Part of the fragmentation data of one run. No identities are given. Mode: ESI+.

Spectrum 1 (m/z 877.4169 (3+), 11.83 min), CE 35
1) 692.6812 (100)

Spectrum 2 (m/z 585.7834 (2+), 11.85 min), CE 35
1) 183.8861 (12)
2) 222.0306 (14)
3) 243.1812 (10)
4) 324.9188 (27)
5) 335.3318 (23)
6) 338.6984 (7)
7) 433.4754 (16)
8) 439.1147 (100)
9) 522.0430 (8)
10) 522.9982 (6)
11) 526.1302 (22)
12) 549.8281 (10)

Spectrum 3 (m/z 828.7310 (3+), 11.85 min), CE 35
1) 433.1457 (66)
2) 435.4563 (92)
3) 532.7891 (100)
4) 545.0742 (91)

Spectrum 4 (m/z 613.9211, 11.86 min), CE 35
1) 222.2877 (54)
2) 271.3081 (100)
3) 272.0589 (84)
4) 294.1161 (91)

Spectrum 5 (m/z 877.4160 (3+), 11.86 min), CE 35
1) 661.2985 (38)
2) 775.3091 (100)

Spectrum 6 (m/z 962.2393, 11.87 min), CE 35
1) 857.5955 (100)

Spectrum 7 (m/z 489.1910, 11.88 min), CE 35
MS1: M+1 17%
1) 147.0788 (30)
2) 147.8457 (31)
3) 224.8826 (26)
4) 344.0019 (100)
5) 376.1698 (16)
6) 429.3367 (48)
7) 446.3065 (47)
8) 454.2379 (52)
9) 460.0595 (13)
10) 473.3403 (19)

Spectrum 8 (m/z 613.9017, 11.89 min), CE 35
1) 375.2027 (54)
2) 487.1210 (54)
3) 492.8442 (100)
4) 597.3659 (41)

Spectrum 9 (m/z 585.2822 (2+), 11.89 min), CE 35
1) 291.1971 (86)
2) 296.0747 (30)
3) 390.1660 (31)
4) 417.0841 (36)
5) 424.0049 (30)
6) 438.8495 (71)
7) 439.5278 (21)
8) 440.2086 (100)
9) 457.3243 (23)
10) 488.3035 (31)

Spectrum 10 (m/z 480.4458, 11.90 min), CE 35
1) 296.0844 (100)
2) 300.1666 (11)
3) 345.2614 (8)
4) 462.3215 (35)
5) 463.2778 (32)

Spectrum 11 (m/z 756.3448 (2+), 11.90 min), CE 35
1) 325.4177 (31)
2) 342.2926 (33)
3) 413.0682 (56)
4) 486.9272 (100)
5) 518.1425 (29)
6) 545.2083 (66)
7) 546.1026 (60)
8) 560.0516 (43)
9) 571.6916 (48)
10) 609.2972 (63)
11) 648.4552 (58)
12) 649.0866 (36)
13) 657.6089 (60)

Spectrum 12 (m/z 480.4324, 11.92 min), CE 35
1) 223.1570 (8)
2) 277.2607 (11)
3) 296.0440 (100)
4) 297.2225 (14)
5) 300.1800 (11)
6) 330.9862 (17)
7) 334.2031 (16)
8) 346.0603 (45)
9) 462.2147 (18)

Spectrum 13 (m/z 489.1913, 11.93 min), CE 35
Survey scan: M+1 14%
1) 147.9184 (100)
2) 344.1463 (20)
3) 392.4464 (1)
4) 417.0670 (1)
5) 472.1324 (2)
6) 473.0838 (3)

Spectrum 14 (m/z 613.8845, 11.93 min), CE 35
1) 271.9617 (11)
2) 328.0887 (19)
3) 342.2685 (39)
4) 376.1298 (49)
5) 467.3184 (100)
6) 485.3017 (37)
7) 496.2660 (15)
8) 506.3476 (57)
9) 560.1865 (38)
10) 567.3747 (23)
11) 597.0501 (14)

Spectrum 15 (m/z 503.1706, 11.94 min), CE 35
1) 147.1313 (43)
2) 227.0686 (12)
3) 331.0994 (25)
4) 339.0135 (14)
5) 357.3416 (40)
6) 367.0266 (14)
7) 383.2959 (17)
8) 485.1877 (100)

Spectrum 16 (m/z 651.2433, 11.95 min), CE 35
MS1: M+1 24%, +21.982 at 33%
1) 299.0585 (32)
2) 504.3047 (11)
3) 504.9561 (85)
4) 515.3598 (13)
5) 553.0744 (100)
6) 633.4005 (16)

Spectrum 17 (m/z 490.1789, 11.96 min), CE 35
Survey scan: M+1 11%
1) 147.8954 (100)
2) 344.0806 (3)
3) 355.3653 (1)
4) 383.2021 (1)

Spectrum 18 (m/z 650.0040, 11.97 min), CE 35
1) 307.1845 (25)
2) 330.3064 (50)
3) 406.1078 (100)
4) 484.7864 (63)
5) 486.2863 (46)
6) 504.2880 (41)
7) 516.5812 (33)
8) 551.1774 (73)

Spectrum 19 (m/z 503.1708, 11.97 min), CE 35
1) 146.9243 (100)
2) 180.1474 (20)
3) 225.2205 (42)
4) 317.9319 (32)
5) 357.3528 (37)
6) 383.8505 (61)
7) 443.0540 (32)
8) 485.5463 (32)

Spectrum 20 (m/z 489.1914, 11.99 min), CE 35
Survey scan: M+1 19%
1) 147.0033 (2)
2) 148.0237 (100)
3) 343.0079 (2)

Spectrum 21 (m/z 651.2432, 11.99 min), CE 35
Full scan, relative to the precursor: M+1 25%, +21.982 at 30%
1) 307.1353 (10)
2) 356.9304 (7)
3) 380.2629 (4)
4) 455.2250 (8)
5) 501.2874 (5)
6) 502.3640 (7)
7) 504.8870 (19)
8) 519.2352 (4)
9) 531.0284 (12)
10) 543.1666 (22)
11) 553.1508 (100)
12) 590.9307 (6)
13) 632.9451 (16)

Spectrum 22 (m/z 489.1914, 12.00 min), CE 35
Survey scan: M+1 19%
1) 146.8986 (61)
2) 147.9625 (100)
3) 149.0127 (39)
4) 243.2023 (2)
5) 299.1026 (2)
6) 344.1583 (3)
7) 345.2545 (6)
8) 358.9708 (1)
9) 362.2465 (5)
10) 416.2658 (2)
11) 419.1551 (2)
12) 472.9101 (9)
13) 474.5512 (2)

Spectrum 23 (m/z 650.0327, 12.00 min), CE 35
1) 266.7512 (67)
2) 307.0891 (14)
3) 312.0821 (13)
4) 320.9202 (45)
5) 380.1060 (23)
6) 403.1371 (52)
7) 412.0081 (19)
8) 504.0616 (100)
9) 530.1867 (47)
10) 541.1689 (31)
11) 551.1226 (16)
12) 552.2651 (40)
13) 599.0821 (37)
14) 612.4848 (10)
15) 615.1511 (41)

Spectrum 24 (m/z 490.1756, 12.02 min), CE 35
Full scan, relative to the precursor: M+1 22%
1) 148.0315 (100)
2) 343.9897 (1)
3) 472.5287 (2)

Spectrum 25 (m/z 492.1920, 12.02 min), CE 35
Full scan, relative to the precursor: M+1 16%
1) 147.8671 (100)
2) 149.0613 (2)
3) 150.0694 (1)
4) 182.9536 (4)
5) 344.9514 (2)

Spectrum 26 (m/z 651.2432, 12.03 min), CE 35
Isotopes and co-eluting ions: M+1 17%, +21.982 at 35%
1) 258.7858 (2)
2) 288.3481 (13)
3) 289.1199 (18)
4) 291.0027 (2)
5) 306.9976 (6)
6) 310.0403 (2)
7) 324.0968 (8)
8) 325.0151 (100)
9) 342.7570 (21)
10) 472.1380 (10)
11) 486.4202 (20)
12) 487.0359 (24)
13) 489.7553 (1)
14) 504.5607 (4)
15) 515.0815 (4)
16) 551.2248 (2)
17) 634.0674 (21)

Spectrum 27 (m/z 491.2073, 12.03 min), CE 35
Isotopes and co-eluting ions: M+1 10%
1) 147.0711 (32)
2) 148.0595 (100)
3) 149.0121 (45)
4) 207.1178 (16)
5) 267.0160 (9)
6) 344.2067 (4)
7) 373.4395 (4)
8) 392.8828 (4)
9) 401.2372 (7)
10) 403.3347 (5)
11) 419.1759 (46)
12) 420.3165 (13)
13) 455.0839 (9)
14) 473.3080 (14)
15) 474.1894 (17)

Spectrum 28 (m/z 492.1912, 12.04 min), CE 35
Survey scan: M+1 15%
1) 147.9507 (100)
2) 182.9692 (4)
3) 344.9771 (2)

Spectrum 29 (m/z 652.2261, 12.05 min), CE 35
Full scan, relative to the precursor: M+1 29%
1) 211.1711 (2)
2) 252.9908 (2)
3) 258.8697 (2)
4) 271.1810 (8)
5) 288.3362 (13)
6) 289.1005 (18)
7) 307.0112 (8)
8) 309.8887 (5)
9) 324.2981 (19)
10) 325.0265 (100)
11) 342.8547 (32)
12) 472.0665 (16)
13) 486.1323 (10)
14) 486.8698 (37)
15) 503.7015 (2)
16) 504.5461 (2)
17) 518.2402 (2)
18) 634.1496 (10)

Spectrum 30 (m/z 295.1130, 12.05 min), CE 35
1) 98.0870 (2)
2) 114.8793 (2)
3) 129.9691 (2)
4) 142.0499 (6)
5) 144.1611 (8)
6) 147.9921 (35)
7) 191.1999 (2)
8) 193.0849 (3)
9) 193.9466 (3)
10) 203.9134 (5)
11) 210.1770 (3)
12) 234.9655 (7)
13) 239.0963 (2)
14) 249.1965 (3)
15) 259.0250 (20)
16) 260.2039 (3)
17) 267.2609 (2)
18) 277.0948 (100)

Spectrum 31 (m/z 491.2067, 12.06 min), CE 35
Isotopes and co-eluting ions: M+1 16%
1) 147.9572 (100)
2) 148.9596 (25)
3) 166.9029 (7)
4) 195.1834 (9)
5) 207.9937 (17)
6) 359.2948 (26)
7) 367.2830 (13)
8) 385.1458 (18)
9) 392.9846 (12)
10) 419.9035 (18)
11) 473.1696 (35)

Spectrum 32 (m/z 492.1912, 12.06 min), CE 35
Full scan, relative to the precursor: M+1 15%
1) 147.9102 (100)
2) 149.0128 (31)
3) 183.0581 (7)
4) 184.1231 (6)
5) 256.0084 (1)
6) 346.0396 (14)
7) 377.7836 (2)
8) 420.3044 (2)
9) 421.2548 (1)
10) 475.1939 (2)

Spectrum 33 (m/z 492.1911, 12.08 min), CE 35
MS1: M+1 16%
1) 147.9556 (100)
2) 183.0217 (7)
3) 345.2057 (1)

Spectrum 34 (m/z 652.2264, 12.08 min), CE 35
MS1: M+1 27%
1) 253.2103 (3)
2) 258.9831 (2)
3) 270.8470 (8)
4) 288.3307 (14)
5) 288.9633 (30)
6) 307.1193 (2)
7) 321.1679 (2)
8) 324.2254 (8)
9) 325.0108 (100)
10) 342.8474 (11)
11) 402.9995 (3)
12) 468.7294 (2)
13) 472.2308 (7)
14) 485.0908 (3)
15) 486.0001 (4)
16) 486.8346 (42)
17) 504.6951 (12)
18) 634.1483 (11)

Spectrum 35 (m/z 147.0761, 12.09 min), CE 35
1) 101.0275 (2)
2) 129.9177 (100)

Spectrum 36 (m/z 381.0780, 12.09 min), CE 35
1) 159.2085 (25)
2) 203.0442 (100)
3) 211.0070 (24)
4) 219.2054 (31)
5) 221.1082 (62)
6) 292.1597 (19)
7) 293.1230 (47)
8) 294.8671 (28)
9) 303.1694 (25)
10) 319.9925 (37)
11) 321.0805 (14)
12) 323.0163 (48)
13) 363.9586 (10)
14) 365.0625 (60)

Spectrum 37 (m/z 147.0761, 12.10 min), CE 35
1) 101.0049 (2)
2) 129.9357 (100)

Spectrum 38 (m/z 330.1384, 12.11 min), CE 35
1) 102.0066 (2)
2) 110.1423 (4)
3) 120.0409 (32)
4) 130.0021 (8)
5) 132.9026 (4)
6) 148.0463 (100)
7) 150.0367 (2)
8) 156.0518 (15)
9) 210.0699 (4)
10) 223.1882 (2)
11) 239.0508 (10)
12) 239.7258 (4)
13) 249.2910 (2)
14) 252.0599 (2)
15) 268.2987 (2)
16) 292.8704 (2)
17) 312.2158 (67)
18) 313.0842 (4)

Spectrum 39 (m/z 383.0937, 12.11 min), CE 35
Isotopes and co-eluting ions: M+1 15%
1) 134.0505 (17)
2) 157.1286 (17)
3) 184.8246 (10)
4) 186.1818 (34)
5) 202.9450 (60)
6) 221.0682 (86)
7) 235.9451 (31)
8) 249.2125 (12)
9) 260.9589 (11)
10) 286.8122 (24)
11) 292.0818 (55)
12) 293.0490 (28)
13) 321.0437 (86)
14) 323.2671 (13)
15) 346.0880 (17)
16) 357.9585 (26)
17) 364.9551 (100)
18) 374.4322 (27)

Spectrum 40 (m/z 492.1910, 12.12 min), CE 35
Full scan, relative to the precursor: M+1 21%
1) 148.0242 (100)
2) 148.9966 (53)
3) 183.0321 (8)
4) 183.9437 (14)
5) 273.0756 (6)
6) 344.8767 (2)
7) 345.8614 (10)
8) 363.9365 (2)
9) 395.1607 (2)
10) 421.2372 (2)

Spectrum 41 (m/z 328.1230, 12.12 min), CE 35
1) 102.9827 (10)
2) 134.0020 (11)
3) 147.9225 (100)
4) 155.0072 (4)
5) 164.1495 (10)
6) 215.0353 (2)
7) 216.0318 (23)
8) 218.1571 (3)
9) 230.0586 (4)
10) 231.8945 (7)
11) 249.1567 (4)
12) 271.3407 (4)
13) 272.8430 (7)
14) 282.0315 (11)
15) 309.2158 (16)
16) 310.1609 (86)
17) 310.7689 (3)
18) 318.9611 (15)

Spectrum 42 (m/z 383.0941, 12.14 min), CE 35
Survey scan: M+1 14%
1) 134.0079 (29)
2) 148.0582 (20)
3) 148.9731 (19)
4) 199.8046 (16)
5) 203.1097 (57)
6) 263.3061 (17)
7) 292.0128 (81)
8) 293.0624 (75)
9) 294.2573 (16)
10) 323.0389 (27)
11) 338.1255 (35)
12) 364.2267 (24)
13) 365.0500 (100)
14) 365.7506 (12)

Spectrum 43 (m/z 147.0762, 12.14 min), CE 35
1) 101.0515 (2)
2) 129.9455 (100)

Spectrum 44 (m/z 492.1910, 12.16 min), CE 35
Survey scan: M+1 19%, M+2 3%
1) 147.0954 (3)
2) 147.9471 (100)
3) 148.9402 (38)
4) 165.0961 (2)
5) 182.8908 (15)
6) 183.9085 (7)
7) 344.0326 (1)
8) 345.2475 (2)
9) 345.9863 (4)
10) 458.2727 (2)
11) 475.9998 (5)

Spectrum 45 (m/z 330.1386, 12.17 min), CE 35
1) 119.9377 (6)
2) 130.0520 (4)
3) 148.0403 (100)
4) 156.1244 (4)
5) 215.0658 (2)
6) 222.9134 (1)
7) 223.8874 (1)
8) 238.0637 (1)
9) 239.2255 (3)
10) 256.2460 (2)
11) 268.1088 (2)
12) 269.2221 (2)
13) 277.1781 (1)
14) 284.0728 (6)
15) 286.2797 (2)
16) 294.7283 (1)
17) 312.3137 (24)
18) 313.0220 (2)

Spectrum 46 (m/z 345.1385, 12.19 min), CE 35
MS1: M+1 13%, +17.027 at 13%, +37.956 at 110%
1) 128.9769 (3)
2) 147.0220 (10)
3) 165.0555 (12)
4) 182.9690 (100)
5) 327.3039 (1)

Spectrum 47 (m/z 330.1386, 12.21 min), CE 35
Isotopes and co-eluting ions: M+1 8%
1) 101.9234 (5)
2) 106.1206 (1)
3) 119.9013 (2)
4) 129.9880 (15)
5) 147.9972 (100)
6) 149.9390 (1)
7) 174.8981 (3)
8) 182.8889 (2)
9) 213.7982 (1)
10) 238.9371 (3)
11) 267.9065 (3)
12) 286.2972 (2)
13) 292.8513 (2)
14) 294.8953 (3)
15) 302.1411 (1)
16) 312.2787 (38)
17) 313.0659 (2)

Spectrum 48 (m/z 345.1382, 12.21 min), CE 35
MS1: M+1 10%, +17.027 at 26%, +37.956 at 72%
1) 129.0078 (3)
2) 147.0073 (13)
3) 165.0490 (11)
4) 173.1959 (1)
5) 182.9934 (100)

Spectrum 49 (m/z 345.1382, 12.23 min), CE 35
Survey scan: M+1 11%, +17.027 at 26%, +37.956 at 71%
1) 128.9524 (3)
2) 146.9335 (12)
3) 165.0270 (12)
4) 182.9871 (100)

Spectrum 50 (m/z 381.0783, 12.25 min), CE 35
1) 147.9091 (19)
2) 182.8376 (22)
3) 219.0404 (29)
4) 234.0585 (19)
5) 276.0018 (15)
6) 277.3135 (26)
7) 289.1302 (24)
8) 290.1938 (100)
9) 299.6941 (37)
10) 321.0740 (12)
11) 353.6699 (8)
12) 362.2949 (8)
13) 363.2115 (21)
14) 365.0345 (19)

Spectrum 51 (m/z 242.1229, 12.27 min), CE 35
1) 79.9572 (100)
2) 119.9967 (1)
3) 122.9398 (1)
4) 123.9707 (4)
5) 133.9879 (1)
6) 135.1117 (2)
7) 140.0389 (2)
8) 151.9186 (1)
9) 180.0730 (1)
10) 182.9890 (6)
11) 196.1587 (5)
12) 205.1889 (2)
13) 206.2582 (1)
14) 224.2100 (11)
15) 225.0706 (2)
16) 227.1358 (1)

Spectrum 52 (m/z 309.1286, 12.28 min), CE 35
1) 225.1507 (2)
2) 273.1278 (21)
3) 274.0653 (2)
4) 291.1106 (100)

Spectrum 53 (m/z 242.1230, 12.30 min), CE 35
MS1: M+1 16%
1) 79.9399 (100)
2) 127.8729 (1)
3) 182.8972 (4)
4) 196.1567 (2)
5) 224.1587 (3)

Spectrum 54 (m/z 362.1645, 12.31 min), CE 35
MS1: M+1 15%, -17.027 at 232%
1) 183.0865 (31)
2) 233.2114 (30)
3) 287.1220 (85)
4) 302.2487 (32)
5) 312.8690 (71)
6) 326.1700 (15)
7) 344.2581 (100)
8) 344.9715 (38)

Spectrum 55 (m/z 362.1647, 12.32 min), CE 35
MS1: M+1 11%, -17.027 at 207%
1) 147.1250 (31)
2) 200.0586 (23)
3) 203.1182 (99)
4) 214.9518 (43)
5) 230.1479 (25)
6) 240.8849 (19)
7) 269.1418 (44)
8) 281.2150 (49)
9) 287.2492 (69)
10) 316.7608 (41)
11) 318.2588 (23)
12) 319.9689 (25)
13) 324.1419 (55)
14) 326.2240 (100)
15) 327.0858 (59)
16) 344.0574 (79)
17) 345.2681 (29)

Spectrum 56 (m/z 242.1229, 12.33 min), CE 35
1) 79.9532 (100)
2) 107.1044 (1)
3) 182.1389 (1)
4) 200.1026 (2)
5) 206.1259 (2)

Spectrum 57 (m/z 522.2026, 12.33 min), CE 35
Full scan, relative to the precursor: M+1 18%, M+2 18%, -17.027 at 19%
1) 147.9993 (100)
2) 163.0047 (9)
3) 164.8836 (5)
4) 178.1738 (3)
5) 182.9818 (89)
6) 288.6909 (4)
7) 299.0549 (1)
8) 322.1209 (2)
9) 324.9031 (53)
10) 328.1405 (1)
11) 329.9308 (2)
12) 339.3915 (12)
13) 340.1744 (32)
14) 360.1864 (3)
15) 486.6754 (35)
16) 503.7989 (12)
17) 505.0401 (18)

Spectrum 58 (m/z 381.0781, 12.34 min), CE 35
1) 201.0162 (53)
2) 215.2399 (5)
3) 218.9907 (100)
4) 226.1068 (7)
5) 289.8832 (39)
6) 353.2614 (7)
7) 363.1242 (22)

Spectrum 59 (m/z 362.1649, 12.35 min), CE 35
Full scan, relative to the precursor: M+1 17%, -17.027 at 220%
1) 197.0033 (38)
2) 223.0716 (29)
3) 224.2329 (31)
4) 233.0345 (38)
5) 243.0276 (18)
6) 286.2656 (27)
7) 287.2596 (24)
8) 326.9931 (49)
9) 345.2947 (100)

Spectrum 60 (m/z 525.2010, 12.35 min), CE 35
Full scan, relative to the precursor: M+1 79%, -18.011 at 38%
1) 265.2354 (22)
2) 342.0804 (50)
3) 344.9637 (18)
4) 399.0076 (35)
5) 443.9943 (100)
6) 506.8048 (20)

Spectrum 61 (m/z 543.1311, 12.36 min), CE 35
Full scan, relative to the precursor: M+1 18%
1) 363.1885 (6)
2) 381.1060 (100)

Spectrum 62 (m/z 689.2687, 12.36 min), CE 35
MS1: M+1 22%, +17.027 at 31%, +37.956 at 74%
1) 340.7417 (19)
2) 355.7336 (5)
3) 364.9821 (7)
4) 395.3773 (21)
5) 436.0906 (47)
6) 436.7968 (47)
7) 495.4056 (8)
8) 516.5511 (100)
9) 517.2401 (58)
10) 527.2963 (23)
11) 532.2698 (13)
12) 557.1507 (19)
13) 671.1514 (6)

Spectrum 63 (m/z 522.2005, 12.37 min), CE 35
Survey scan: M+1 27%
1) 148.0606 (100)
2) 164.9391 (19)
3) 296.2681 (13)
4) 298.7789 (29)
5) 325.2349 (34)
6) 330.2353 (16)
7) 374.6874 (23)
8) 386.1121 (15)
9) 504.7593 (68)

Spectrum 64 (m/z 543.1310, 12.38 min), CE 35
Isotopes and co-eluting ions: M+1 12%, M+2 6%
1) 201.0331 (1)
2) 363.1318 (4)
3) 381.1038 (100)
4) 451.9766 (1)

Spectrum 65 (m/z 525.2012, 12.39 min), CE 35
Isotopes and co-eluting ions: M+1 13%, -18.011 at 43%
1) 327.9435 (6)
2) 353.9524 (22)
3) 363.0610 (59)
4) 363.7924 (13)
5) 394.3669 (4)
6) 443.8751 (100)
7) 444.9869 (7)
8) 472.1913 (13)
9) 495.0850 (6)
10) 504.4350 (5)
11) 506.8293 (19)

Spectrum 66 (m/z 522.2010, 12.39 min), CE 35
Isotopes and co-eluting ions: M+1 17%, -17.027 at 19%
1) 147.8678 (43)
2) 288.0749 (12)
3) 288.9315 (20)
4) 323.7245 (23)
5) 324.7030 (83)
6) 325.3634 (36)
7) 343.0339 (13)
8) 365.3687 (24)
9) 449.8467 (8)
10) 486.7975 (100)
11) 501.4713 (15)
12) 503.3500 (18)

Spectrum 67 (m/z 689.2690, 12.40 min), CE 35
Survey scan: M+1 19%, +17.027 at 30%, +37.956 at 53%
1) 344.9838 (5)
2) 346.9413 (1)
3) 354.9153 (17)
4) 395.2445 (4)
5) 426.6533 (6)
6) 435.4280 (23)
7) 436.4146 (18)
8) 437.3848 (8)
9) 495.2780 (2)
10) 516.7824 (100)
11) 517.7264 (14)
12) 527.3663 (28)
13) 543.0227 (2)
14) 557.0682 (6)

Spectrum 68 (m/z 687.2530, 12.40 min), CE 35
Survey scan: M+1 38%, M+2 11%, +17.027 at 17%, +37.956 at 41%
1) 525.0817 (100)
2) 586.6414 (23)

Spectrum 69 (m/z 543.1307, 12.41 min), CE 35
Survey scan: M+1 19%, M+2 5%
1) 363.1413 (5)
2) 381.0900 (100)

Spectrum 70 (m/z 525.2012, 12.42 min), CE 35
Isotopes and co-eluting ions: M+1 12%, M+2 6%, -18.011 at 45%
1) 200.8007 (9)
2) 325.1354 (3)
3) 344.8486 (3)
4) 353.0998 (11)
5) 354.0246 (9)
6) 362.9915 (100)
7) 443.6766 (19)
8) 444.2916 (30)

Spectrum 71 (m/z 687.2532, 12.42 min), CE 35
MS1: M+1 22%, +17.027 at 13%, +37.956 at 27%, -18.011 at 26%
1) 363.1530 (18)
2) 516.2097 (100)
3) 525.2931 (18)
4) 526.2643 (9)

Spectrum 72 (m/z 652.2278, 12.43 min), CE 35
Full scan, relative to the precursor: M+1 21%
1) 211.1129 (1)
2) 288.8248 (5)
3) 310.0621 (32)
4) 324.2953 (7)
5) 325.0332 (67)
6) 342.7087 (10)
7) 343.3755 (2)
8) 472.1383 (2)
9) 486.6892 (8)
10) 489.7921 (100)
11) 502.4547 (3)
12) 504.8884 (4)
13) 519.0145 (1)
14) 585.8801 (1)

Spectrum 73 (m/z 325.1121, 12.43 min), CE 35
1) 126.9480 (1)
2) 144.8400 (2)
3) 162.9367 (7)
4) 212.1083 (3)
5) 268.1607 (100)
6) 269.2204 (19)
7) 270.9735 (3)
8) 288.9883 (5)

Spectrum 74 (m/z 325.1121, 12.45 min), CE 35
1) 96.9698 (4)
2) 127.0144 (10)
3) 144.8404 (17)
4) 162.9779 (53)
5) 212.1314 (4)
6) 217.0181 (1)
7) 247.0091 (2)
8) 253.0005 (5)
9) 259.0363 (6)
10) 268.1971 (100)
11) 269.1857 (18)
12) 270.9973 (20)
13) 287.3275 (1)
14) 288.2856 (9)
15) 289.0061 (48)
16) 306.9380 (9)

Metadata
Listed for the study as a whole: Petroselinum crispum, blank sample
Acquired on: LTQ-FT (Thermo Fisher Scientific)
Sample: tissue: shoot; treatment: greenhouse grown; cultivar: Paramount
Title: LC-MS analysis of parsley
